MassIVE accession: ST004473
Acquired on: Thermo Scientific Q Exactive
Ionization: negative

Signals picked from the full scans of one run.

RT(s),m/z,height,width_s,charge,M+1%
198,188.035,1.0e5,26,-,-
198,94.951,4.8e4,31,-,-
198,121.014,4.5e4,28,-,-
199,163.040,3.5e5,21,1,9
200,76.970,3.2e5,58,-,-
200,241.073,9.4e4,32,-,-
202,128.045,4.9e4,5,-,-
202,303.233,4.2e4,12,-,-
203,144.101,1.6e5,5,-,-
203,158.038,6.8e4,7,-,-
203,158.083,6.2e4,9,-,-
203,188.017,5.9e4,23,-,-
203,309.174,5.0e4,9,-,-
203,130.095,4.2e4,13,-,-
203,158.090,3.8e4,11,-,-
205,157.053,1.7e5,21,-,-
205,160.065,1.3e5,23,-,-
205,72.993,7.0e4,57,-,-
205,128.045,4.2e4,5,-,-
205,299.202,3.7e4,20,-,-
205,144.100,1.8e5,6,-,-
205,132.045,1.2e5,52,-,-
205,156.046,1.1e5,21,-,-
205,87.003,4.2e4,3,-,-
205,160.061,4.0e4,20,-,-
206,361.065,9.3e4,14,-,-
206,122.025,5.7e4,62,-,-
206,146.050,4.0e4,19,-,-
206,136.016,3.7e4,26,-,-
206,215.083,8.7e4,17,-,-
207,176.072,2.1e5,23,-,-
208,159.058,2.4e5,23,-,-
208,312.908,2.2e5,37,-,-
208,156.065,1.7e5,19,-,-
208,390.875,4.4e4,6,-,-
208,311.296,1.2e5,15,1,19
208,218.082,7.1e4,22,-,-
208,248.998,6.9e4,16,-,-
208,339.327,5.2e4,21,-,-
208,188.952,4.3e4,11,-,-
